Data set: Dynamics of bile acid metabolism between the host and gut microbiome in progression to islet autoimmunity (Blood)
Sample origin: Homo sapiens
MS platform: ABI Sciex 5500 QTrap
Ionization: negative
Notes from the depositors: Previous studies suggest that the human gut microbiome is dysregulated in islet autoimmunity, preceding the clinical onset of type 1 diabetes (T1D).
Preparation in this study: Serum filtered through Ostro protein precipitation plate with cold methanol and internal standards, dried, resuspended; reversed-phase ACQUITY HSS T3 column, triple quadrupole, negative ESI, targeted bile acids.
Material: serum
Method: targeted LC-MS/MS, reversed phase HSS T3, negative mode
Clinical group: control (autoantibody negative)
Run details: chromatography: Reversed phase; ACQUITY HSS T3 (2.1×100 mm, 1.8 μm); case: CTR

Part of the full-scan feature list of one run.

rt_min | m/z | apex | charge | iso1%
3.62 | 106.902 | 3.2e1 | - | -
3.62 | 74.002 | 2.1e1 | - | -
3.78 | 106.903 | 3.2e1 | - | -
4.02 | 106.901 | 3.6e1 | - | -
4.04 | 106.903 | 6.1e1 | - | -
4.11 | 74.002 | 1.4e1 | - | -
4.37 | 106.902 | 4.0e1 | - | -
4.78 | 80.002 | 5.1e1 | - | -
4.85 | 106.906 | 5.2e1 | - | -
4.87 | 80.003 | 5.1e1 | - | -
4.97 | 106.901 | 2.5e1 | - | -
5.12 | 80.003 | 5.1e1 | - | -
5.20 | 80.003 | 6.3e1 | - | -
5.40 | 74.007 | 4.9e1 | - | -
5.66 | 74.006 | 2.5e1 | - | -
5.86 | 74.008 | 4.9e1 | - | -
6.47 | 80.003 | 5.3e1 | - | -
6.70 | 80.004 | 3.2e1 | - | -
6.83 | 74.010 | 5.1e1 | - | -
6.85 | 74.011 | 8.2e1 | - | -
6.85 | 74.012 | 6.8e1 | - | -
7.19 | 74.011 | 1.6e1 | - | -
7.21 | 74.012 | 3.0e1 | - | -
7.29 | 80.005 | 5.8e1 | - | -
7.64 | 80.005 | 4.8e1 | - | -
7.72 | 74.003 | 5.2e1 | - | -
7.92 | 80.005 | 3.9e1 | - | -
8.11 | 80.005 | 4.8e1 | - | -
8.70 | 123.100 | 1.4e2 | - | -
8.84 | 74.004 | 2.6e1 | - | -
9.07 | 124.002 | 3.2e1 | - | -
9.20 | 389.200 | 6.0e1 | - | -
9.36 | 74.004 | 3.9e1 | - | -
9.42 | 389.200 | 4.5e1 | - | -
9.67 | 389.200 | 3.0e1 | - | -
9.80 | 395.300 | 3.5e3 | - | -
9.98 | 391.300 | 1.0e3 | - | -
10.01 | 389.200 | 1.4e2 | - | -
10.16 | 391.305 | 8.7e2 | - | -
10.21 | 395.300 | 6.1e3 | - | -
